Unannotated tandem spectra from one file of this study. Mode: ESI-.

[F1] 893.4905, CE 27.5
    [125.096,9]
    [163.112,8]
    [185.118,13]
    [191.143,12]
    [209.118,26]
    [245.191,22]
    [253.093,14]
    [289.181,100]
    [290.184,7]
    [307.191,85]

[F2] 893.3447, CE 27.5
    [72.992,14]
    [75.007,21]
    [133.050,100]
    [244.146,7]
    [447.202,4]
    [893.343,4]

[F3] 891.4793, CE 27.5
    [78.958,6]
    [110.984,5]
    [185.021,4]
    [277.217,100]
    [278.221,7]
    [445.236,44]

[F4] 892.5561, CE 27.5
    [78.958,17]
    [140.011,5]
    [196.037,8]
    [255.233,100]
    [256.236,7]
    [277.216,5]
    [445.235,4]
    [452.278,89]
    [453.281,8]

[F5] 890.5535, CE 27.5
    [78.958,75]
    [96.968,6]
    [152.995,100]
    [196.037,4]
    [283.264,40]
    [409.236,53]
    [480.310,35]

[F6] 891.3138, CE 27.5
    [71.013,15]
    [89.023,18]
    [101.023,10]
    [113.023,8]
    [119.034,10]
    [165.055,10]
    [295.103,100]
    [296.107,5]

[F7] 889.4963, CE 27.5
    [71.012,19]
    [89.023,12]
    [101.023,16]
    [125.023,8]
    [171.102,100]
    [209.118,11]
    [277.217,56]
    [379.125,15]
    [397.135,49]
    [415.147,8]

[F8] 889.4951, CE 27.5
    [71.012,23]
    [80.964,21]
    [89.023,16]
    [101.023,19]
    [171.102,100]
    [209.118,15]
    [277.217,76]
    [325.185,20]
    [379.124,15]
    [397.135,51]

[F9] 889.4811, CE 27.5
    [71.012,19]
    [89.023,11]
    [101.023,10]
    [113.023,6]
    [169.123,24]
    [171.102,47]
    [277.217,43]
    [325.183,5]
    [397.136,9]
    [889.480,100]

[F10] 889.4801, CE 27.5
    [150.068,95]
    [163.075,42]
    [164.083,27]
    [179.107,73]
    [623.418,14]
    [640.419,33]
    [641.426,100]
    [683.438,28]
    [785.469,18]
    [845.490,46]

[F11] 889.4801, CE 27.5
    [71.012,16]
    [89.023,13]
    [101.023,11]
    [113.023,7]
    [125.023,6]
    [171.102,100]
    [277.217,56]
    [379.124,13]
    [397.135,37]
    [415.145,9]

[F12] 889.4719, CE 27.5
    [80.964,19]
    [116.928,54]
    [171.101,24]
    [209.118,28]
    [253.093,41]
    [289.181,49]
    [307.190,47]
    [309.207,22]
    [327.218,100]
    [889.474,69]

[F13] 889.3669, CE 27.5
    [94.029,13]
    [120.081,12]
    [122.060,26]
    [152.071,54]
    [264.066,15]
    [279.114,24]
    [429.145,19]
    [488.182,22]
    [751.298,100]
    [752.300,18]

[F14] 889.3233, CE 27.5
    [93.034,7]
    [121.029,92]
    [131.049,7]
    [160.052,12]
    [841.299,9]
    [859.313,100]
    [860.314,17]
    [871.312,59]
    [872.319,9]
    [889.325,55]

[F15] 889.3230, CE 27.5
    [121.029,40]
    [811.295,16]
    [823.291,15]
    [829.301,26]
    [841.302,39]
    [853.300,23]
    [859.313,100]
    [860.310,20]
    [871.313,34]
    [889.321,56]

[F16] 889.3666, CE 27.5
    [93.033,23]
    [122.060,59]
    [152.071,92]
    [279.114,31]
    [488.182,21]
    [613.243,27]
    [720.293,100]
    [721.296,19]
    [723.303,27]
    [765.315,15]

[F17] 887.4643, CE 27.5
    [71.013,18]
    [87.007,5]
    [89.023,15]
    [101.023,13]
    [113.023,8]
    [151.112,11]
    [169.122,76]
    [213.113,14]
    [293.212,17]
    [887.464,100]

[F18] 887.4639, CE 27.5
    [71.013,15]
    [89.023,12]
    [96.959,8]
    [101.023,10]
    [151.112,10]
    [169.123,58]
    [209.117,9]
    [213.113,11]
    [293.212,15]
    [887.464,100]

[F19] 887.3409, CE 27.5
    [71.012,24]
    [85.028,5]
    [89.023,26]
    [101.023,19]
    [113.023,10]
    [119.034,11]
    [323.135,100]
    [324.138,5]

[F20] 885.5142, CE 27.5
    [78.958,11]
    [185.021,5]
    [277.217,100]
    [278.221,5]
    [445.236,40]

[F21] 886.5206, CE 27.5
    [78.958,58]
    [96.968,7]
    [152.995,100]
    [171.006,4]
    [255.233,29]
    [277.218,7]
    [433.236,38]
    [445.235,5]
    [452.278,22]

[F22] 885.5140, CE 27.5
    [70.877,5]
    [78.958,19]
    [110.984,8]
    [152.995,10]
    [167.010,5]
    [277.217,100]
    [278.220,6]
    [445.236,57]
    [446.239,4]

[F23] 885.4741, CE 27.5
    [71.012,20]
    [79.956,12]
    [80.964,32]
    [89.023,13]
    [101.023,13]
    [209.118,100]
    [227.129,14]
    [277.217,54]
    [397.135,41]
    [885.467,37]

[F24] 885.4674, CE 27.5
    [71.013,25]
    [79.956,31]
    [80.964,78]
    [94.980,16]
    [209.118,30]
    [225.007,22]
    [227.128,87]
    [277.217,47]
    [397.135,41]
    [885.469,100]

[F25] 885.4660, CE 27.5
    [61.987,18]
    [71.012,23]
    [79.956,36]
    [80.964,93]
    [94.980,21]
    [209.118,59]
    [225.007,27]
    [277.217,34]
    [397.135,24]
    [885.467,100]

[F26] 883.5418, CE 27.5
    [61.987,39]
    [71.012,19]
    [80.964,35]
    [171.102,18]
    [207.102,16]
    [235.082,15]
    [253.092,28]
    [277.217,100]
    [309.206,11]
    [327.217,57]

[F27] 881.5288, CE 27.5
    [71.012,24]
    [80.964,50]
    [197.118,54]
    [201.113,22]
    [209.118,29]
    [253.093,37]
    [255.232,33]
    [291.197,24]
    [293.212,100]
    [309.207,79]

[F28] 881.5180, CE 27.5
    [71.013,35]
    [89.023,19]
    [101.023,22]
    [201.113,78]
    [209.118,100]
    [227.129,16]
    [255.233,76]
    [293.212,33]
    [309.207,28]
    [397.135,71]

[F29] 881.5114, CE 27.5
    [71.013,32]
    [89.023,25]
    [101.023,22]
    [201.113,87]
    [209.118,100]
    [217.120,49]
    [255.233,90]
    [293.212,16]
    [397.135,66]
    [415.146,17]

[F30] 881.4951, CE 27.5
    [78.958,72]
    [96.968,5]
    [152.995,100]
    [279.233,22]
    [433.236,56]
    [434.239,5]
    [447.252,9]

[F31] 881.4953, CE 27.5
    [78.958,58]
    [96.968,6]
    [152.995,100]
    [279.233,19]
    [433.236,36]
    [447.252,6]

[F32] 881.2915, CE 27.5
    [96.959,100]
    [355.130,4]

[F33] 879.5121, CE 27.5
    [71.013,15]
    [171.102,12]
    [225.113,17]
    [253.092,21]
    [255.233,22]
    [289.181,50]
    [291.196,13]
    [293.212,100]
    [307.192,41]
    [397.134,11]

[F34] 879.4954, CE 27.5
    [71.012,21]
    [99.007,17]
    [101.023,14]
    [181.123,15]
    [207.102,29]
    [225.113,36]
    [243.123,14]
    [255.233,51]
    [397.135,15]
    [879.495,100]

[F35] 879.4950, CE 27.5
    [71.012,20]
    [89.023,12]
    [99.007,14]
    [101.023,13]
    [181.123,12]
    [207.102,26]
    [225.113,40]
    [255.233,60]
    [861.485,10]
    [879.495,100]

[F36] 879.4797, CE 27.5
    [78.958,54]
    [96.969,6]
    [152.995,100]
    [171.006,4]
    [277.217,9]
    [433.236,32]
    [445.236,9]

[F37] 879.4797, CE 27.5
    [78.958,54]
    [96.968,6]
    [152.995,100]
    [277.217,12]
    [433.236,34]
    [445.236,8]

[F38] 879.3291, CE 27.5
    [71.013,72]
    [73.028,26]
    [83.013,17]
    [85.028,45]
    [101.023,62]
    [113.023,30]
    [161.045,36]
    [269.103,92]
    [311.113,60]
    [361.166,100]

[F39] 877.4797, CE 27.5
    [69.033,5]
    [71.013,14]
    [85.028,4]
    [89.023,11]
    [101.023,9]
    [113.023,4]
    [179.107,5]
    [197.118,35]
    [255.233,49]
    [877.479,100]

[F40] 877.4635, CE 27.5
    [78.958,73]
    [96.968,6]
    [152.995,100]
    [277.217,17]
    [431.220,51]
    [432.224,4]
    [445.236,8]

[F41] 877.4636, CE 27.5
    [78.958,79]
    [96.968,7]
    [152.995,100]
    [277.217,17]
    [431.220,45]
    [432.224,4]
    [445.236,7]

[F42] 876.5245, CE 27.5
    [171.102,8]
    [211.133,18]
    [229.144,12]
    [327.218,100]
    [328.221,6]
    [534.284,10]

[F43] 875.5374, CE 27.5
    [183.139,4]
    [211.133,27]
    [229.144,17]
    [251.166,5]
    [309.207,6]
    [329.233,100]
    [330.237,6]

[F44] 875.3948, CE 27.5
    [197.027,11]
    [325.184,100]
    [326.187,8]

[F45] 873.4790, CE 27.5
    [197.118,34]
    [209.118,32]
    [211.133,42]
    [253.093,56]
    [277.217,42]
    [291.196,74]
    [293.213,52]
    [309.206,100]
    [325.181,64]
    [873.467,66]

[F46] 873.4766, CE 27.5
    [78.958,25]
    [116.928,20]
    [197.027,26]
    [197.118,31]
    [209.118,22]
    [253.093,21]
    [291.197,25]
    [309.207,100]
    [325.182,47]
    [873.484,54]

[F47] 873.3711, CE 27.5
    [93.033,18]
    [136.076,100]
    [279.113,19]
    [327.218,24]
    [472.188,17]
    [597.248,20]
    [704.297,70]
    [705.301,13]
    [735.304,14]
    [767.329,14]

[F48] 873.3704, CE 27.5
    [93.033,21]
    [94.029,11]
    [136.076,100]
    [279.114,18]
    [327.218,22]
    [472.188,15]
    [597.248,24]
    [704.297,61]
    [705.301,15]
    [767.331,15]

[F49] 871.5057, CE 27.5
    [96.959,9]
    [171.102,13]
    [197.118,14]
    [209.118,6]
    [211.133,7]
    [249.149,6]
    [253.092,13]
    [309.207,25]
    [325.202,100]
    [326.205,8]

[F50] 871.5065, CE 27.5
    [96.959,12]
    [109.065,11]
    [171.102,6]
    [197.118,26]
    [211.133,18]
    [253.093,8]
    [289.181,6]
    [309.207,13]
    [325.202,100]
    [326.205,9]

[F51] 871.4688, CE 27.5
    [71.012,21]
    [85.028,7]
    [89.023,15]
    [101.023,15]
    [151.112,14]
    [169.122,56]
    [213.112,9]
    [277.217,49]
    [397.135,8]
    [871.468,100]

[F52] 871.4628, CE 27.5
    [71.013,26]
    [78.958,27]
    [80.964,45]
    [101.023,23]
    [169.123,27]
    [277.217,50]
    [289.182,19]
    [307.193,22]
    [309.207,22]
    [871.460,100]

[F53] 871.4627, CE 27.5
    [71.013,17]
    [80.964,9]
    [89.023,16]
    [101.023,10]
    [151.112,8]
    [169.123,58]
    [277.217,24]
    [289.180,9]
    [325.185,19]
    [871.466,100]

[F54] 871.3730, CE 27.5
    [71.013,19]
    [96.959,100]
    [171.102,13]
    [199.097,9]
    [209.117,10]
    [211.134,17]
    [309.206,12]
    [325.202,10]
    [327.217,12]
    [397.135,9]

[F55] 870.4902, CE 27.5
    [78.958,63]
    [96.968,6]
    [152.995,100]
    [171.006,4]
    [241.217,26]
    [431.220,32]
    [438.262,18]

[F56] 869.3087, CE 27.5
    [71.013,53]
    [73.028,33]
    [75.007,64]
    [85.028,23]
    [101.023,49]
    [133.050,100]
    [137.023,25]
    [281.066,28]
    [463.125,53]
    [521.167,56]

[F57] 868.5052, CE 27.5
    [61.987,100]

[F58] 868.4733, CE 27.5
    [71.012,14]
    [79.956,16]
    [80.964,100]
    [94.980,21]
    [148.990,8]
    [164.985,16]
    [209.118,16]
    [225.007,32]
    [277.217,9]
    [868.473,96]

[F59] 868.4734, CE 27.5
    [71.013,12]
    [79.956,17]
    [80.964,100]
    [94.980,24]
    [152.985,9]
    [164.985,18]
    [225.007,37]
    [765.410,10]
    [824.449,11]
    [868.473,81]

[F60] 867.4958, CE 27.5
    [71.013,19]
    [80.964,16]
    [89.023,16]
    [101.023,14]
    [171.102,100]
    [255.233,67]
    [379.124,21]
    [397.135,50]
    [415.146,9]
    [867.501,18]

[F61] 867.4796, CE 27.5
    [78.958,59]
    [96.968,8]
    [152.995,100]
    [171.006,4]
    [433.236,32]

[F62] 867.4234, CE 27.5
    [71.013,10]
    [83.049,5]
    [85.028,5]
    [89.023,7]
    [101.023,7]
    [209.118,100]
    [210.121,5]
    [227.129,16]
    [397.135,23]
    [415.145,5]

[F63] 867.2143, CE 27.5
    [93.033,11]
    [269.045,13]
    [297.040,12]
    [389.066,20]
    [418.069,24]
    [419.076,24]
    [512.111,21]
    [623.140,69]
    [717.182,100]
    [718.186,17]

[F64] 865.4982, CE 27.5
    [71.013,12]
    [78.985,10]
    [79.956,24]
    [80.964,100]
    [94.980,23]
    [152.985,8]
    [164.985,15]
    [225.007,29]
    [277.217,8]
    [865.498,98]

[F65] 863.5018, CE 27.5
    [71.013,19]
    [89.023,15]
    [101.023,13]
    [113.023,7]
    [209.118,100]
    [227.128,12]
    [255.233,57]
    [379.124,8]
    [397.135,36]
    [415.146,8]

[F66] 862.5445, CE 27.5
    [169.123,5]
    [199.134,10]
    [211.134,8]
    [329.233,100]
    [330.237,7]

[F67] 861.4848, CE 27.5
    [71.012,18]
    [97.028,14]
    [99.008,29]
    [181.123,19]
    [207.102,70]
    [225.113,100]
    [243.123,35]
    [255.233,84]
    [605.245,18]
    [861.484,86]

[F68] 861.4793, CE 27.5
    [71.012,32]
    [80.964,53]
    [183.010,32]
    [207.102,85]
    [255.232,100]
    [277.217,33]
    [339.200,35]
    [397.136,38]
    [598.656,30]
    [861.477,96]

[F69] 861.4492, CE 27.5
    [71.012,22]
    [89.023,18]
    [101.023,17]
    [113.023,9]
    [171.102,100]
    [197.118,36]
    [291.197,26]
    [309.207,98]
    [397.135,49]
    [415.146,18]

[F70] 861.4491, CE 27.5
    [71.013,18]
    [88.987,17]
    [89.023,14]
    [97.065,14]
    [101.023,11]
    [125.096,90]
    [171.102,17]
    [187.097,63]
    [309.207,19]
    [861.449,100]

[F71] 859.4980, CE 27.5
    [85.028,14]
    [116.927,21]
    [171.102,21]
    [209.117,12]
    [253.092,38]
    [277.217,71]
    [309.208,24]
    [327.216,100]
    [328.222,12]
    [859.487,41]

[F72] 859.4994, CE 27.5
    [71.012,17]
    [171.102,24]
    [235.082,30]
    [253.092,47]
    [277.217,100]
    [309.207,28]
    [313.143,16]
    [327.218,98]
    [545.294,19]
    [859.489,58]

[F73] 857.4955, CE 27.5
    [78.958,70]
    [96.968,5]
    [152.995,100]
    [279.233,17]
    [409.236,51]
    [410.240,4]
    [447.252,14]

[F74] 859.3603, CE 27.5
    [71.013,72]
    [89.023,79]
    [101.023,35]
    [113.023,27]
    [119.034,39]
    [161.133,28]
    [179.055,32]
    [205.123,69]
    [249.113,90]
    [429.176,100]

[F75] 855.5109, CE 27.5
    [85.028,10]
    [171.102,30]
    [197.118,30]
    [211.133,18]
    [229.144,10]
    [235.082,11]
    [253.093,37]
    [291.197,28]
    [309.207,90]
    [327.218,100]

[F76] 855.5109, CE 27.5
    [137.096,5]
    [171.102,12]
    [185.117,5]
    [197.118,9]
    [211.133,5]
    [251.165,13]
    [253.093,17]
    [291.197,32]
    [309.207,100]
    [310.211,9]

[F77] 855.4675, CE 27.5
    [71.012,30]
    [78.958,21]
    [80.964,24]
    [197.118,100]
    [277.217,55]
    [289.181,21]
    [293.213,27]
    [353.216,31]
    [397.134,24]
    [855.464,40]

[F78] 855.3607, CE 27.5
    [122.060,69]
    [152.071,100]
    [264.090,16]
    [279.114,46]
    [291.114,16]
    [488.182,34]
    [520.209,33]
    [717.293,52]
    [749.319,88]
    [750.321,18]

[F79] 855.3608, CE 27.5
    [120.081,15]
    [122.060,49]
    [152.071,67]
    [264.066,20]
    [279.113,36]
    [325.203,39]
    [429.145,46]
    [488.182,20]
    [717.292,100]
    [718.294,22]

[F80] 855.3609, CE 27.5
    [93.033,19]
    [122.060,62]
    [152.071,100]
    [279.114,34]
    [488.182,22]
    [613.243,28]
    [717.292,35]
    [720.293,67]
    [721.294,19]
    [749.318,50]

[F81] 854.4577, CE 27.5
    [79.956,16]
    [80.964,100]
    [94.980,19]
    [96.959,87]
    [164.985,17]
    [225.007,34]
    [293.213,25]
    [341.233,25]
    [765.410,33]
    [854.458,70]

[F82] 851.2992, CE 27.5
    [87.007,13]
    [115.003,17]
    [122.060,31]
    [152.071,56]
    [175.024,18]
    [319.130,50]
    [599.250,23]
    [643.241,58]
    [675.266,100]
    [676.271,12]

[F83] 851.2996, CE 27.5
    [59.013,26]
    [85.028,15]
    [87.008,14]
    [122.060,28]
    [152.071,44]
    [175.024,20]
    [319.130,37]
    [599.254,26]
    [643.241,57]
    [675.267,100]

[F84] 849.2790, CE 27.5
    [59.013,88]
    [71.013,24]
    [99.044,100]
    [101.023,41]
    [125.023,40]
    [269.103,24]
    [311.113,18]
    [351.106,22]
    [413.145,58]
    [435.127,21]

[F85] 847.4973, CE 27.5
    [78.958,48]
    [80.964,28]
    [195.139,15]
    [255.232,35]
    [402.733,11]
    [723.749,11]
    [754.523,14]
    [847.493,100]

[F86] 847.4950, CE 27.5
    [78.958,14]
    [80.964,15]
    [94.980,4]
    [152.995,4]
    [164.986,4]
    [225.007,8]
    [241.012,11]
    [255.233,16]
    [293.212,6]
    [847.491,100]

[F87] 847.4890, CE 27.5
    [78.958,10]
    [79.956,11]
    [80.964,51]
    [94.980,12]
    [152.985,8]
    [164.985,16]
    [225.007,27]
    [241.012,7]
    [255.233,18]
    [847.489,100]

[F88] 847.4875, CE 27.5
    [71.012,9]
    [78.985,8]
    [79.956,18]
    [80.964,91]
    [94.980,21]
    [148.990,8]
    [152.986,6]
    [164.985,15]
    [225.007,24]
    [847.487,100]

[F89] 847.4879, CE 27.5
    [71.013,10]
    [78.985,9]
    [79.956,21]
    [80.964,100]
    [94.980,22]
    [148.990,9]
    [152.985,9]
    [164.985,17]
    [225.007,30]
    [847.487,71]

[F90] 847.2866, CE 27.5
    [96.959,100]

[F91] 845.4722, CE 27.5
    [71.013,10]
    [78.985,8]
    [79.956,21]
    [80.964,100]
    [94.980,22]
    [148.990,8]
    [152.985,9]
    [164.985,15]
    [225.007,26]
    [845.472,93]

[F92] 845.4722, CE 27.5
    [71.013,10]
    [78.985,8]
    [79.956,21]
    [80.964,100]
    [94.980,22]
    [148.990,8]
    [152.985,9]
    [164.985,15]
    [225.007,26]
    [845.472,93]

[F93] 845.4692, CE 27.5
    [59.013,100]

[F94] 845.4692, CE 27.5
    [59.013,100]

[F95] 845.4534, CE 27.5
    [59.013,15]
    [71.013,14]
    [89.023,12]
    [101.023,11]
    [171.102,75]
    [195.138,7]
    [293.212,100]
    [294.215,8]
    [397.135,36]
    [415.146,12]

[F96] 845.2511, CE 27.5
    [199.039,38]
    [267.030,43]
    [269.045,28]
    [296.033,38]
    [297.040,90]
    [333.077,95]
    [361.072,27]
    [390.075,62]
    [751.209,26]
    [845.251,100]

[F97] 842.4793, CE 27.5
    [59.013,6]
    [78.958,16]
    [140.011,6]
    [193.123,19]
    [214.048,6]
    [275.201,17]
    [293.212,48]
    [329.233,9]
    [490.257,100]
    [491.261,11]

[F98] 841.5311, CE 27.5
    [97.028,6]
    [122.036,10]
    [171.102,6]
    [195.138,8]
    [253.093,13]
    [291.197,32]
    [295.228,32]
    [309.207,100]
    [310.210,11]
    [635.378,9]

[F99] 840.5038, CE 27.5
    [65.038,48]
    [97.065,46]
    [121.065,71]
    [125.096,34]
    [185.118,59]
    [209.118,31]
    [235.134,68]
    [293.212,33]
    [307.192,100]
    [518.289,82]

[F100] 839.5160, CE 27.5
    [195.139,11]
    [211.133,9]
    [221.155,16]
    [223.169,10]
    [251.165,39]
    [253.093,27]
    [291.197,35]
    [293.212,62]
    [309.207,100]
    [310.211,8]

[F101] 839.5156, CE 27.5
    [195.139,6]
    [223.170,10]
    [233.154,8]
    [251.165,33]
    [291.197,5]
    [309.207,100]
    [310.211,6]

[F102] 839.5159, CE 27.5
    [59.013,7]
    [171.102,13]
    [211.133,14]
    [229.144,10]
    [235.082,7]
    [253.093,34]
    [293.212,100]
    [294.216,7]
    [309.207,8]
    [327.218,75]

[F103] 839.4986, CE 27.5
    [197.027,23]
    [325.184,100]
    [326.187,8]

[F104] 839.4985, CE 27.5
    [197.027,22]
    [325.184,100]
    [326.187,10]

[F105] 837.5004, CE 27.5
    [80.964,5]
    [109.065,9]
    [245.191,6]
    [289.181,100]
    [290.184,8]
    [307.191,25]

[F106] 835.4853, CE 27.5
    [59.013,6]
    [71.013,6]
    [109.065,8]
    [111.080,6]
    [197.118,30]
    [253.093,16]
    [289.181,100]
    [290.185,8]
    [291.197,24]
    [309.207,56]

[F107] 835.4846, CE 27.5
    [71.013,14]
    [111.080,18]
    [197.118,89]
    [209.118,26]
    [245.191,19]
    [253.092,35]
    [289.181,86]
    [291.197,33]
    [307.191,86]
    [309.207,100]

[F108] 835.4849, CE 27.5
    [71.012,14]
    [111.080,15]
    [197.118,80]
    [209.118,24]
    [245.191,21]
    [253.092,33]
    [289.181,100]
    [291.196,36]
    [307.191,87]
    [309.207,90]

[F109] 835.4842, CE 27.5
    [71.012,11]
    [197.118,54]
    [209.118,21]
    [211.133,13]
    [245.190,14]
    [253.093,28]
    [289.181,78]
    [291.197,30]
    [307.191,75]
    [309.207,100]

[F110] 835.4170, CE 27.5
    [61.987,22]
    [71.013,13]
    [78.985,10]
    [79.956,32]
    [80.964,87]
    [94.980,19]
    [148.990,8]
    [164.985,15]
    [225.007,28]
    [835.415,100]

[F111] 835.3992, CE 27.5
    [59.013,23]
    [61.987,46]
    [71.013,100]
    [80.964,23]
    [207.102,22]
    [209.118,45]
    [211.133,43]
    [225.113,29]
    [227.129,23]
    [397.135,26]

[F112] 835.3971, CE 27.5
    [59.013,9]
    [71.013,9]
    [83.049,5]
    [89.023,8]
    [101.023,7]
    [209.118,100]
    [210.121,6]
    [227.128,15]
    [397.135,19]
    [415.146,6]

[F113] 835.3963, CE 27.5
    [59.013,27]
    [61.987,65]
    [71.013,100]
    [207.102,25]
    [209.118,48]
    [211.133,61]
    [225.113,24]
    [227.128,37]
    [397.135,32]
    [835.388,30]

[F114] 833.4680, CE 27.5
    [59.013,5]
    [71.012,4]
    [109.065,8]
    [209.118,9]
    [245.191,8]
    [253.093,9]
    [289.181,100]
    [290.184,7]
    [307.191,26]
    [325.184,7]

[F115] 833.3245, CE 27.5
    [94.029,96]
    [109.028,38]
    [120.081,82]
    [137.023,48]
    [138.055,53]
    [152.071,79]
    [168.066,68]
    [190.050,51]
    [226.124,36]
    [355.130,100]

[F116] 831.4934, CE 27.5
    [71.013,9]
    [78.985,7]
    [79.956,35]
    [80.964,86]
    [94.980,19]
    [148.990,8]
    [152.985,7]
    [164.986,14]
    [225.007,25]
    [831.493,100]

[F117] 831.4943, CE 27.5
    [71.013,9]
    [78.985,8]
    [79.956,41]
    [80.964,89]
    [94.980,22]
    [148.990,12]
    [152.986,11]
    [164.985,17]
    [225.007,31]
    [831.493,100]

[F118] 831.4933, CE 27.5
    [71.013,11]
    [78.985,9]
    [79.956,39]
    [80.964,100]
    [94.980,24]
    [148.991,8]
    [152.985,8]
    [164.985,18]
    [225.007,26]
    [831.493,68]

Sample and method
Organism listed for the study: Cucurbita moschata
Mass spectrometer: Q Exactive
Data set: Reference metabolome of Cucurbita moschata, several tissues, redundant spectra removed
